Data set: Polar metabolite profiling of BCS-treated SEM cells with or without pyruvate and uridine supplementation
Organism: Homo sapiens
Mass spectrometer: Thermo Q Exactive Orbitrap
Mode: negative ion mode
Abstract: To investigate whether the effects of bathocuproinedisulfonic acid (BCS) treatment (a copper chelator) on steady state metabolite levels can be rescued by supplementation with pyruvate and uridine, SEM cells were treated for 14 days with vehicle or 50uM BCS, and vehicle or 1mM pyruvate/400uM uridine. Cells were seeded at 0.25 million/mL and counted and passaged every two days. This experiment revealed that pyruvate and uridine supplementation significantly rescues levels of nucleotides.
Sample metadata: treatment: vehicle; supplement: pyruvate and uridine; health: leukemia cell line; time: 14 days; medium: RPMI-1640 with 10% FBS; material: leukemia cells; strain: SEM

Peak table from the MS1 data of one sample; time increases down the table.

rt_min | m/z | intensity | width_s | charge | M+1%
13.10 | 271.473 | 7.2e4 | 15 | 2 | 34
13.12 | 135.030 | 9.3e5 | 40 | - | -
13.12 | 349.041 | 5.9e5 | 15 | 1 | 15
13.12 | 112.988 | 2.8e5 | 11 | - | -
13.12 | 159.894 | 2.3e5 | 37 | - | -
13.12 | 499.849 | 1.6e5 | 26 | 1 | 18
13.12 | 497.848 | 1.4e5 | 20 | - | -
13.12 | 161.894 | 1.3e5 | 33 | - | -
13.12 | 496.849 | 1.2e5 | 15 | - | -
13.12 | 316.847 | 9.0e4 | 28 | - | -
13.12 | 495.848 | 7.5e4 | 20 | - | -
13.12 | 313.997 | 6.7e4 | 10 | - | -
13.15 | 229.959 | 2.4e5 | 19 | - | -
13.15 | 315.849 | 8.7e4 | 25 | - | -
13.18 | 239.871 | 3.3e5 | 28 | - | -
13.18 | 348.029 | 7.8e4 | 14 | - | -
13.23 | 208.976 | 6.7e4 | 12 | - | -
13.25 | 347.026 | 5.1e5 | 14 | - | -
13.25 | 318.848 | 1.1e5 | 28 | - | -
13.28 | 205.160 | 9.8e4 | 319 | - | -
13.28 | 175.017 | 6.2e4 | 17 | - | -
13.36 | 215.997 | 9.6e4 | 22 | - | -
13.36 | 213.186 | 7.7e4 | 319 | - | -
13.38 | 117.019 | 5.2e5 | 14 | - | -
13.56 | 112.988 | 1.9e5 | 6 | - | -
13.56 | 231.948 | 1.5e5 | 16 | - | -
13.58 | 351.057 | 9.8e4 | 3 | - | -
13.67 | 112.988 | 1.9e5 | 6 | - | -
13.69 | 147.030 | 6.3e5 | 259 | - | -
13.69 | 153.112 | 1.3e5 | 19 | - | -
13.72 | 80.965 | 4.8e5 | 40 | - | -
13.72 | 345.058 | 2.1e5 | 9 | 1 | 8
13.76 | 343.048 | 8.7e4 | 12 | 1 | 23
13.77 | 240.051 | 6.2e5 | 9 | 1 | 11
13.77 | 110.025 | 4.0e5 | 424 | - | -
13.77 | 424.036 | 1.2e5 | 9 | 1 | 19
13.77 | 685.100 | 1.0e5 | 8 | 1 | 24
13.77 | 358.018 | 6.9e4 | 12 | 1 | 20
13.77 | 707.082 | 6.0e4 | 8 | - | -
13.79 | 663.116 | 2.0e5 | 8 | 1 | 30
